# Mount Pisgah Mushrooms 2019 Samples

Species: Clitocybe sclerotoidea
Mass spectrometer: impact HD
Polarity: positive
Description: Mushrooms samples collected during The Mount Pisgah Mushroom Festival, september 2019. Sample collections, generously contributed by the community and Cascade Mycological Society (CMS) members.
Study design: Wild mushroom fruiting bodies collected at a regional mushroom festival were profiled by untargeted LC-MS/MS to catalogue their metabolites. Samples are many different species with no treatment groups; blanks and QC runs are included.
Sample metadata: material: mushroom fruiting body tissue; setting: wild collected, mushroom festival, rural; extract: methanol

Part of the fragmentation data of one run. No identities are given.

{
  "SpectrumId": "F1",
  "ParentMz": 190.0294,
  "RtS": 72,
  "msms": [[163.035, 72], [162.032, 999], [145.022, 42], [144.020, 594], [116.022, 324], [89.008, 91]]
}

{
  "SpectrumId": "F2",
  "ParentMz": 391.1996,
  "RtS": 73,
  "msms": [[373.188, 71], [356.179, 54], [355.176, 217], [309.168, 115], [307.153, 288], [248.134, 61], [242.086, 75], [231.124, 128], [230.122, 999], [229.136, 50], [216.102, 70], [212.110, 209], [194.099, 66], [164.085, 139], [161.048, 54], [159.053, 60], [116.043, 83], [86.065, 66]]
}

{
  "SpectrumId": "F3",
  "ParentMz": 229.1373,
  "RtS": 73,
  "msms": [[172.111, 72], [158.130, 75], [127.006, 126], [117.046, 65], [116.043, 999], [113.032, 131], [99.050, 57], [95.020, 48], [86.065, 455], [72.047, 195], [70.031, 427]]
}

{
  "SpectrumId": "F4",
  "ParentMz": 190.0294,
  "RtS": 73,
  "msms": [[163.036, 90], [162.032, 999], [144.020, 572], [116.022, 301], [89.007, 88]]
}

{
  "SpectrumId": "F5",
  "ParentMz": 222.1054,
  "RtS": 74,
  "msms": [[222.103, 94], [205.077, 352], [178.101, 179], [163.076, 90], [138.029, 87], [137.034, 999], [136.052, 106], [135.054, 98], [134.069, 98], [133.040, 240], [118.038, 125], [113.005, 124], [111.052, 108], [109.035, 414], [105.042, 92], [94.994, 378], [91.023, 144], [83.054, 233]]
}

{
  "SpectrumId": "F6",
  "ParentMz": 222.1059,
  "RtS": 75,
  "msms": [[205.077, 281], [178.100, 124], [163.077, 93], [161.037, 108], [137.034, 999], [136.050, 116], [134.071, 105], [133.039, 321], [132.053, 77], [118.037, 76], [113.004, 137], [111.051, 130], [109.037, 251], [103.025, 103], [94.994, 518], [94.008, 90], [91.025, 93], [83.053, 368]]
}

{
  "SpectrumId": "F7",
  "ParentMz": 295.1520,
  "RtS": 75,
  "msms": [[137.051, 44], [136.037, 999], [120.053, 284], [119.021, 141], [91.023, 81], [84.011, 41]]
}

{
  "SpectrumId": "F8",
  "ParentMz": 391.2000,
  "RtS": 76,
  "msms": [[355.177, 366], [309.168, 131], [308.154, 102], [307.153, 356], [248.134, 86], [244.088, 64], [242.086, 73], [231.124, 111], [230.121, 999], [229.136, 78], [216.104, 76], [212.109, 175], [194.098, 63], [164.085, 161], [132.075, 78], [129.076, 64], [116.043, 99], [86.065, 82]]
}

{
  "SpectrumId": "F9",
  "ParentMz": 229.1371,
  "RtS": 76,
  "msms": [[172.112, 55], [158.130, 55], [127.005, 145], [116.042, 999], [113.032, 176], [86.064, 467], [72.047, 307], [70.031, 340]]
}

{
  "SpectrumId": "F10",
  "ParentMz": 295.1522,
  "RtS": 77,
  "msms": [[186.072, 54], [172.111, 60], [166.063, 73], [165.034, 48], [137.053, 75], [136.048, 999], [121.056, 47], [120.053, 420], [119.021, 207], [110.042, 45], [103.024, 60], [91.024, 144], [86.065, 64], [84.012, 55]]
}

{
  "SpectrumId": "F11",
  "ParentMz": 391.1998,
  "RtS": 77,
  "msms": [[373.190, 95], [356.178, 86], [355.176, 332], [309.169, 154], [308.156, 68], [307.154, 375], [248.133, 65], [244.088, 70], [231.125, 123], [230.122, 999], [229.137, 66], [216.103, 84], [212.109, 136], [194.097, 85], [185.077, 67], [183.070, 70], [164.085, 183], [116.042, 82]]
}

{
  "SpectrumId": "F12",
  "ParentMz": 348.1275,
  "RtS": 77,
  "msms": [[304.136, 149], [261.053, 72], [246.061, 62], [245.059, 551], [217.060, 140], [186.081, 100], [185.077, 999], [184.075, 64], [183.070, 132], [152.083, 94], [144.057, 67], [127.005, 210], [125.998, 421], [120.053, 58], [119.022, 167], [98.984, 56], [91.023, 198], [86.065, 67]]
}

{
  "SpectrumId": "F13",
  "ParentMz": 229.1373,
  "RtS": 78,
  "msms": [[216.021, 53], [172.111, 49], [158.130, 95], [127.006, 198], [116.043, 999], [113.031, 81], [105.039, 43], [99.051, 48], [86.064, 438], [84.048, 46], [72.047, 294], [71.035, 43], [70.031, 429]]
}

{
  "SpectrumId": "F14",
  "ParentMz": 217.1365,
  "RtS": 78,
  "msms": [[200.108, 295], [171.128, 104], [156.056, 63], [154.098, 60], [154.062, 63], [145.055, 77], [144.055, 999], [143.048, 97], [130.024, 533], [127.006, 106], [100.993, 197], [100.009, 102], [95.019, 57], [91.021, 80], [86.065, 130], [84.051, 58], [84.012, 682], [72.046, 129]]
}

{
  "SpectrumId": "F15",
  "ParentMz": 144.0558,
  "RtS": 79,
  "msms": [[144.056, 999], [142.040, 137], [129.026, 74], [128.024, 94], [127.027, 112], [126.018, 59], [117.030, 358], [116.030, 206], [115.026, 597], [113.995, 192], [105.015, 81], [103.024, 72], [98.957, 66], [91.022, 422], [90.015, 93], [90.002, 54], [89.007, 369], [84.011, 111]]
}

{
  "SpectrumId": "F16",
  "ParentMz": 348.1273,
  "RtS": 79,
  "msms": [[304.136, 185], [261.053, 66], [246.061, 63], [245.058, 603], [217.062, 90], [187.075, 64], [186.080, 114], [185.077, 999], [184.075, 88], [183.071, 204], [152.083, 64], [127.005, 201], [125.998, 430], [120.053, 73], [119.021, 206], [98.984, 50], [91.023, 147], [86.065, 50]]
}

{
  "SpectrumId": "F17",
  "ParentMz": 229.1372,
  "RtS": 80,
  "msms": [[158.131, 56], [143.002, 63], [139.098, 65], [128.007, 73], [127.006, 444], [125.994, 52], [117.047, 61], [116.042, 999], [113.030, 119], [110.041, 59], [105.039, 53], [99.994, 54], [99.049, 74], [98.030, 64], [86.064, 506], [84.051, 57], [72.047, 266], [70.031, 406]]
}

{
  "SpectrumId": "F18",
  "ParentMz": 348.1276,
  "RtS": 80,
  "msms": [[304.135, 234], [261.055, 60], [246.060, 67], [245.058, 687], [217.061, 170], [187.074, 91], [186.080, 105], [185.077, 999], [184.074, 74], [183.070, 251], [152.083, 74], [144.055, 45], [127.005, 245], [125.998, 462], [120.054, 45], [119.021, 205], [91.023, 217], [86.064, 48]]
}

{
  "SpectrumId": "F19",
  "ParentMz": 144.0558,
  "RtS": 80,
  "msms": [[144.055, 999], [142.038, 94], [128.024, 140], [127.027, 209], [119.038, 31], [118.036, 41], [117.032, 453], [116.023, 133], [115.026, 735], [113.997, 59], [103.025, 128], [95.018, 44], [91.023, 236], [90.014, 59], [89.007, 253], [84.014, 83]]
}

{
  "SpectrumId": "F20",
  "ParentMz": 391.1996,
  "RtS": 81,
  "msms": [[373.188, 81], [355.177, 264], [309.169, 141], [307.153, 414], [231.124, 144], [230.121, 999], [229.138, 76], [216.103, 90], [212.109, 127], [185.075, 92], [184.072, 74], [183.070, 74], [164.084, 159], [161.048, 80], [150.067, 86], [129.075, 83], [116.043, 120], [86.065, 74]]
}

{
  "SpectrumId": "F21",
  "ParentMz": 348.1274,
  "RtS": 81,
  "msms": [[304.135, 178], [261.057, 51], [246.062, 74], [245.058, 674], [217.060, 112], [186.080, 114], [185.077, 999], [184.075, 80], [183.070, 187], [152.082, 112], [144.054, 48], [127.005, 220], [125.998, 538], [120.025, 60], [119.021, 189], [98.984, 48], [91.023, 290], [86.064, 71]]
}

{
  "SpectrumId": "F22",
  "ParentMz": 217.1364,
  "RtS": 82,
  "msms": [[205.016, 188], [204.033, 325], [200.107, 197], [186.021, 456], [160.038, 279], [155.040, 64], [154.062, 121], [145.062, 91], [144.056, 999], [130.023, 304], [127.005, 66], [125.998, 67], [105.016, 61], [100.010, 86], [91.024, 72], [88.080, 170], [84.996, 120], [84.013, 643]]
}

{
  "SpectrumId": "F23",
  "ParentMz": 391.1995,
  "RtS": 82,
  "msms": [[355.175, 259], [309.167, 127], [308.157, 104], [307.153, 369], [248.133, 76], [242.085, 67], [231.125, 151], [230.121, 999], [216.105, 111], [212.109, 189], [185.076, 72], [184.068, 78], [164.085, 120], [161.048, 76], [150.067, 120], [127.007, 67], [116.042, 77], [86.064, 72]]
}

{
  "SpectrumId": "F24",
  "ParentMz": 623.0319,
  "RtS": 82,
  "msms": [[623.030, 999], [559.014, 40], [558.014, 243], [541.006, 108], [540.003, 767], [477.984, 328], [475.991, 135], [455.981, 168], [415.964, 89], [413.968, 91], [393.963, 140], [351.951, 56], [331.942, 65]]
}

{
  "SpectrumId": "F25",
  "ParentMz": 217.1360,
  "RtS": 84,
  "msms": [[205.016, 239], [204.032, 834], [200.108, 211], [187.005, 189], [186.020, 999], [178.004, 51], [176.036, 44], [160.038, 275], [159.991, 63], [159.007, 49], [158.022, 76], [155.041, 45], [144.056, 684], [131.009, 86], [130.024, 308], [106.010, 55], [102.024, 44], [84.013, 371]]
}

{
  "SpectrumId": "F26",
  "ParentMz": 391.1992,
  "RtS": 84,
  "msms": [[373.188, 56], [355.177, 185], [309.169, 83], [307.153, 338], [244.089, 72], [242.085, 59], [231.124, 115], [230.121, 999], [216.106, 130], [212.111, 133], [198.092, 55], [185.075, 75], [184.071, 85], [164.085, 78], [150.068, 84], [129.078, 53], [116.043, 111], [86.065, 56]]
}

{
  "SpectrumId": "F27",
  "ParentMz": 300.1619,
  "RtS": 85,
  "msms": [[256.168, 120], [198.093, 42], [197.091, 458], [129.002, 45], [128.008, 59], [127.006, 999]]
}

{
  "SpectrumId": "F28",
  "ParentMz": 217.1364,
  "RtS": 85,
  "msms": [[205.017, 261], [204.032, 706], [200.108, 185], [187.005, 161], [186.020, 999], [176.034, 48], [161.022, 45], [160.039, 272], [159.993, 66], [159.007, 109], [158.025, 124], [144.056, 404], [133.024, 47], [131.009, 156], [130.023, 300], [103.995, 57], [84.013, 283]]
}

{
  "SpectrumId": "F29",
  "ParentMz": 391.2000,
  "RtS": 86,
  "msms": [[373.187, 63], [357.194, 51], [355.177, 274], [309.169, 215], [308.156, 82], [307.153, 359], [244.087, 74], [242.085, 62], [231.125, 112], [230.122, 999], [216.105, 121], [212.109, 157], [198.092, 59], [185.078, 143], [170.057, 52], [164.084, 123], [150.067, 67], [116.044, 96]]
}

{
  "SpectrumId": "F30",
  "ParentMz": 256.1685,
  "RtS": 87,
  "msms": [[256.168, 116], [238.090, 44], [198.094, 42], [197.091, 417], [192.081, 55], [156.053, 67], [128.007, 59], [127.006, 999], [124.012, 53], [110.042, 194], [84.997, 76]]
}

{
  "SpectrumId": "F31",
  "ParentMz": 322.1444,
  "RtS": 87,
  "msms": [[264.147, 58], [263.128, 57], [249.106, 188], [248.103, 999], [240.135, 40], [237.068, 40], [235.070, 525], [127.004, 72], [120.052, 71], [84.995, 47]]
}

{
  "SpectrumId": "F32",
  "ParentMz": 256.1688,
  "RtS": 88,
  "msms": [[256.168, 117], [238.091, 51], [197.091, 404], [192.082, 86], [156.052, 67], [129.002, 48], [128.009, 59], [127.006, 999], [110.043, 122], [84.996, 63]]
}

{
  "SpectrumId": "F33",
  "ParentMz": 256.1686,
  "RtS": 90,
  "msms": [[256.168, 138], [197.091, 398], [192.081, 50], [127.006, 999], [110.043, 85], [99.992, 45]]
}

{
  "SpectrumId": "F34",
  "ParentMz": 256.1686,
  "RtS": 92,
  "msms": [[256.168, 106], [238.091, 67], [198.093, 49], [197.091, 388], [192.083, 80], [129.002, 43], [128.008, 56], [127.006, 999], [84.997, 59]]
}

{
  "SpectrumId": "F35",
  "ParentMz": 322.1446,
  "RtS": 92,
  "msms": [[263.128, 47], [249.105, 136], [248.103, 999], [237.066, 43], [236.073, 51], [235.070, 520], [127.006, 54], [120.053, 59]]
}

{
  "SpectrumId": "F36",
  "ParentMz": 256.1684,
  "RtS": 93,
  "msms": [[256.168, 134], [238.090, 48], [197.091, 437], [192.081, 104], [128.007, 58], [127.005, 999], [124.013, 40], [84.997, 46]]
}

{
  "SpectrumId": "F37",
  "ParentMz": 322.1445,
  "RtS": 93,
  "msms": [[263.128, 87], [249.106, 148], [248.103, 999], [236.073, 59], [235.070, 577], [185.078, 58], [127.006, 59], [120.054, 70]]
}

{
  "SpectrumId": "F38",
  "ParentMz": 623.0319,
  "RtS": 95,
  "msms": [[623.031, 999], [558.015, 243], [541.006, 82], [540.005, 739], [477.984, 285], [475.990, 169], [457.978, 53], [455.981, 118], [415.966, 77], [413.971, 100], [393.963, 108], [351.951, 51], [331.942, 73], [322.145, 54], [289.930, 41], [235.070, 36]]
}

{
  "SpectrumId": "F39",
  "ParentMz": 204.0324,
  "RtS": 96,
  "msms": [[204.032, 412], [187.004, 173], [186.020, 999], [178.003, 136], [177.022, 56], [176.033, 60], [160.039, 188], [159.992, 116], [159.007, 198], [158.023, 192], [131.010, 317], [124.025, 64], [106.011, 85], [103.994, 81], [79.022, 41]]
}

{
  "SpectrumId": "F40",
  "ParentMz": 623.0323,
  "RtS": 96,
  "msms": [[623.032, 999], [558.016, 243], [541.007, 64], [540.003, 859], [478.987, 45], [477.984, 244], [475.991, 123], [455.981, 128], [415.968, 77], [413.972, 139], [393.963, 152], [373.957, 38], [351.949, 61], [331.943, 88], [289.928, 50]]
}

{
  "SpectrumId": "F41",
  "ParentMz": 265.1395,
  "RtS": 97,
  "msms": [[136.036, 67], [127.005, 65], [121.056, 83], [120.053, 999], [103.025, 146], [84.997, 129]]
}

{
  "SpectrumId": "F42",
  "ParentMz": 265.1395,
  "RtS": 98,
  "msms": [[136.036, 86], [121.057, 142], [120.053, 999], [105.004, 44], [103.025, 139], [93.040, 51], [84.996, 76]]
}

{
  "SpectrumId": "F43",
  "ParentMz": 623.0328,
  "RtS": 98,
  "msms": [[623.030, 999], [558.014, 225], [541.003, 83], [540.003, 795], [477.984, 281], [475.990, 133], [457.977, 53], [455.982, 143], [415.966, 84], [413.971, 91], [393.961, 110], [351.949, 62], [331.945, 77], [289.931, 48], [125.965, 39]]
}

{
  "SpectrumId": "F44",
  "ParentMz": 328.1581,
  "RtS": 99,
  "msms": [[284.166, 303], [280.152, 184], [241.082, 81], [229.137, 131], [226.091, 112], [225.088, 999], [223.163, 60], [197.090, 178], [196.083, 56], [186.081, 49], [185.077, 408], [163.099, 349], [127.006, 580], [125.998, 222], [124.990, 53], [110.043, 106], [95.030, 66], [70.030, 56]]
}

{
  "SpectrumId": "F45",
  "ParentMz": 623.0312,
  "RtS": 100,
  "msms": [[623.032, 999], [558.013, 231], [541.006, 74], [540.004, 794], [477.985, 271], [475.989, 141], [457.978, 41], [455.982, 117], [415.964, 104], [413.969, 125], [393.964, 168], [351.951, 54], [331.943, 76]]
}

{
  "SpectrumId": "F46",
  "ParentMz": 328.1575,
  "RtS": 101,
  "msms": [[284.165, 297], [280.151, 249], [241.083, 112], [229.137, 104], [227.085, 72], [226.089, 76], [225.087, 999], [198.077, 62], [197.090, 192], [185.077, 464], [164.103, 62], [163.100, 340], [127.005, 722], [125.997, 275], [124.991, 70], [110.043, 118], [95.029, 86], [70.031, 83]]
}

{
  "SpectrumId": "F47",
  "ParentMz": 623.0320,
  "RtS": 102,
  "msms": [[623.031, 999], [558.016, 263], [541.006, 117], [540.003, 837], [477.983, 376], [475.988, 193], [457.977, 48], [455.983, 168], [415.967, 109], [413.969, 101], [393.963, 147], [351.949, 85], [331.942, 93], [289.931, 42]]
}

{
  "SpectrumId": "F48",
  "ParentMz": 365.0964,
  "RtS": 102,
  "msms": [[365.095, 999], [324.221, 103], [265.139, 607], [247.129, 67], [244.078, 60], [221.149, 65], [203.034, 280], [185.078, 147], [166.062, 64], [138.031, 75], [137.051, 66], [136.050, 223], [129.075, 69], [120.053, 225], [117.027, 58], [110.041, 110], [102.026, 69], [95.029, 88]]
}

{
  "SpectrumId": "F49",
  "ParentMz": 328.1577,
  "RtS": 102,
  "msms": [[284.165, 255], [280.151, 222], [241.083, 96], [229.137, 133], [227.084, 52], [226.090, 114], [225.088, 999], [197.090, 169], [185.077, 428], [164.105, 60], [163.100, 349], [128.008, 51], [127.005, 703], [125.997, 270], [124.990, 51], [110.043, 94], [95.030, 66], [70.030, 67]]
}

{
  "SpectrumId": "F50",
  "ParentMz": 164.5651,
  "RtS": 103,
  "msms": [[146.001, 52], [127.006, 951], [125.995, 89], [124.990, 54], [121.051, 71], [120.053, 999], [117.004, 59], [108.998, 51], [107.043, 53], [105.017, 52], [103.024, 297], [99.992, 143], [95.025, 70], [94.023, 85], [91.024, 89], [84.927, 88], [83.029, 99]]
}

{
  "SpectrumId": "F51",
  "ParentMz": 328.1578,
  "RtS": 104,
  "msms": [[326.158, 60], [284.165, 208], [280.151, 310], [241.084, 106], [229.137, 118], [227.083, 46], [226.089, 93], [225.087, 999], [197.090, 242], [185.077, 426], [164.106, 61], [163.101, 308], [154.032, 46], [127.006, 724], [125.998, 273], [110.042, 87], [95.030, 62], [70.031, 57]]
}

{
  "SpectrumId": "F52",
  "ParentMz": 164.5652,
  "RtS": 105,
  "msms": [[140.998, 48], [128.998, 46], [127.006, 780], [125.997, 188], [120.053, 999], [117.005, 55], [107.024, 58], [105.014, 50], [103.025, 255], [103.008, 45], [102.940, 46], [99.991, 78], [95.018, 107], [91.022, 78], [84.928, 79], [77.006, 69], [67.006, 48]]
}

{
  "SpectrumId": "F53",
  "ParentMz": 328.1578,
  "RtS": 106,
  "msms": [[284.165, 245], [280.151, 375], [241.085, 93], [229.137, 145], [226.091, 114], [225.088, 999], [197.090, 179], [186.082, 65], [185.077, 411], [164.104, 53], [163.100, 443], [154.033, 53], [127.006, 808], [125.997, 323], [124.990, 56], [110.043, 123], [95.030, 64], [70.031, 79]]
}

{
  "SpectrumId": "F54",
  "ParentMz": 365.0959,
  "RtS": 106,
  "msms": [[365.096, 972], [324.216, 142], [266.142, 122], [265.140, 999], [247.128, 170], [217.018, 85], [203.032, 473], [192.077, 86], [186.084, 108], [166.064, 89], [159.069, 160], [136.049, 276], [129.076, 128], [121.051, 85], [120.054, 391], [110.044, 128], [95.030, 168], [86.065, 153]]
}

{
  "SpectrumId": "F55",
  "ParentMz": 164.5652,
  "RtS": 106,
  "msms": [[140.997, 56], [136.063, 57], [131.048, 53], [129.002, 103], [128.008, 54], [127.006, 967], [125.998, 154], [121.056, 89], [120.054, 999], [115.010, 53], [112.017, 64], [103.024, 482], [99.992, 83], [95.028, 105], [93.039, 109], [89.007, 58], [84.928, 92], [68.015, 125]]
}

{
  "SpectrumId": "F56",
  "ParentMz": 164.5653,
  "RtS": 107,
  "msms": [[140.999, 73], [135.019, 72], [134.057, 60], [132.039, 62], [130.039, 65], [128.999, 57], [128.004, 84], [127.006, 999], [126.000, 134], [124.994, 73], [123.058, 69], [120.053, 825], [105.040, 73], [105.013, 74], [103.025, 323], [93.039, 62], [91.026, 63], [84.927, 91]]
}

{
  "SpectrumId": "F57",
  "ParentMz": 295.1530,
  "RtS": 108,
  "msms": [[295.152, 58], [231.100, 43], [184.053, 40], [137.053, 52], [136.050, 999], [129.077, 58], [120.053, 102], [119.022, 145], [110.042, 61], [91.023, 131], [86.064, 53], [70.031, 46]]
}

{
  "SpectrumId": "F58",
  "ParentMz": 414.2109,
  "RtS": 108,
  "msms": [[354.176, 153], [352.206, 200], [311.183, 112], [310.183, 660], [281.086, 134], [267.101, 138], [252.108, 160], [251.105, 999], [229.136, 160], [228.100, 146], [189.117, 126], [186.085, 205], [185.077, 579], [184.068, 265], [162.017, 166], [136.037, 360], [127.006, 216], [86.064, 115]]
}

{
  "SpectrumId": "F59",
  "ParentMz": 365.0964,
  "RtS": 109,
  "msms": [[365.096, 773], [337.194, 101], [324.215, 175], [266.142, 140], [265.140, 999], [247.125, 114], [221.147, 113], [203.035, 222], [186.091, 81], [155.058, 81], [136.047, 201], [127.009, 109], [120.054, 277], [110.042, 126], [102.024, 120], [95.030, 188], [86.066, 206], [84.012, 108]]
}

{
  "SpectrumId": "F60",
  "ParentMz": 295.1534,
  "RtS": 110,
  "msms": [[295.155, 53], [137.054, 63], [136.050, 999], [120.053, 92], [119.021, 217], [107.021, 50], [91.024, 140]]
}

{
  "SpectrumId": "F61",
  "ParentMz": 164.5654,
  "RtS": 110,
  "msms": [[162.088, 64], [129.002, 59], [128.009, 70], [127.006, 796], [125.999, 68], [120.054, 999], [115.003, 54], [109.035, 50], [109.003, 54], [103.025, 333], [99.991, 54], [93.039, 53]]
}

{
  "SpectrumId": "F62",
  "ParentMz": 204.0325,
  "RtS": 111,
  "msms": [[204.032, 574], [187.006, 217], [186.020, 999], [178.003, 133], [176.035, 157], [160.038, 155], [159.991, 223], [159.006, 322], [158.023, 226], [133.025, 56], [131.009, 505], [119.007, 73], [106.011, 175], [103.995, 173], [76.980, 45]]
}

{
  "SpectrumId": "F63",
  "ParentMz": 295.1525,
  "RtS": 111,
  "msms": [[231.095, 51], [185.078, 70], [179.095, 43], [136.050, 999], [121.037, 41], [120.053, 78], [119.021, 296], [91.023, 119], [86.065, 46]]
}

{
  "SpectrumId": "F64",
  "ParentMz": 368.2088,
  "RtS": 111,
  "msms": [[366.094, 43], [324.219, 188], [267.154, 110], [267.111, 42], [266.144, 172], [265.139, 999], [247.127, 154], [172.110, 45], [166.064, 84], [155.058, 54], [136.050, 85], [127.059, 41], [127.005, 54], [120.054, 109], [110.042, 40], [99.051, 45], [95.029, 135]]
}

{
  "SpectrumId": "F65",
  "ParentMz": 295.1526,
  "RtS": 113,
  "msms": [[295.156, 42], [231.099, 52], [137.054, 110], [136.050, 999], [120.055, 52], [119.021, 174], [110.043, 46], [91.023, 160], [84.047, 58], [70.031, 42]]
}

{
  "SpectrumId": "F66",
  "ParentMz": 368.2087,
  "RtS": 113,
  "msms": [[366.099, 44], [324.216, 176], [281.139, 42], [267.154, 103], [266.143, 137], [265.139, 999], [247.128, 170], [136.049, 73], [130.058, 41], [120.052, 57], [95.030, 115]]
}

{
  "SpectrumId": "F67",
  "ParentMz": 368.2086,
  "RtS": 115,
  "msms": [[324.216, 243], [324.182, 65], [281.135, 63], [267.151, 44], [267.104, 50], [266.142, 219], [265.140, 999], [247.129, 118], [185.075, 50], [155.057, 74], [136.050, 47], [120.053, 100], [110.044, 70], [95.029, 130], [86.065, 66]]
}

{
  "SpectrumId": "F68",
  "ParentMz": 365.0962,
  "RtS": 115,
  "msms": [[365.096, 674], [324.214, 150], [266.147, 119], [265.138, 999], [247.128, 193], [204.035, 62], [203.033, 172], [186.090, 72], [168.040, 58], [166.062, 65], [130.023, 66], [127.004, 92], [125.999, 65], [121.058, 82], [120.053, 124], [102.027, 110], [95.029, 246], [86.065, 73]]
}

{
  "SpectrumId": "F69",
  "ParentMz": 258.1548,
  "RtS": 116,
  "msms": [[258.158, 146], [211.125, 118], [199.077, 184], [196.114, 286], [188.987, 210], [184.051, 177], [170.038, 95], [168.116, 580], [166.030, 83], [158.132, 107], [140.019, 103], [127.006, 156], [124.972, 137], [124.012, 149], [120.054, 92], [110.044, 86], [104.077, 111], [84.996, 999]]
}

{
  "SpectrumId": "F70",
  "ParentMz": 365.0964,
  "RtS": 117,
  "msms": [[365.095, 641], [324.217, 136], [266.141, 145], [265.140, 999], [247.131, 144], [203.034, 157], [192.091, 76], [175.096, 67], [173.069, 126], [162.069, 74], [144.057, 89], [136.055, 81], [132.054, 85], [129.073, 84], [120.053, 322], [115.022, 101], [110.042, 112], [95.030, 169]]
}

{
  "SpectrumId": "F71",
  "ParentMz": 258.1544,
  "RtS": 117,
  "msms": [[258.155, 140], [206.998, 110], [199.074, 132], [197.115, 88], [196.113, 265], [184.053, 124], [168.117, 552], [144.078, 112], [138.028, 90], [127.006, 84], [124.974, 124], [124.012, 124], [104.076, 98], [100.010, 124], [94.992, 83], [93.039, 100], [84.996, 999], [70.034, 89]]
}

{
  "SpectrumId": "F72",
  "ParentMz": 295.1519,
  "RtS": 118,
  "msms": [[295.153, 41], [137.054, 42], [136.050, 999], [129.075, 45], [120.051, 46], [120.024, 44], [119.021, 202], [92.027, 42], [91.023, 161], [84.050, 41]]
}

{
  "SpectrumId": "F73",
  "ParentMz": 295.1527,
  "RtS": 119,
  "msms": [[161.085, 55], [137.053, 73], [136.050, 999], [120.053, 50], [119.022, 192], [91.023, 136], [86.063, 43]]
}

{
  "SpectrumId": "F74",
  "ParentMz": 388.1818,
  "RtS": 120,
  "msms": [[344.188, 535], [285.113, 435], [267.102, 201], [244.095, 408], [229.139, 305], [221.094, 212], [202.066, 225], [186.085, 467], [185.078, 999], [185.018, 499], [184.071, 275], [183.070, 461], [167.005, 800], [161.047, 489], [139.007, 199], [129.076, 197], [127.005, 441], [86.064, 230]]
}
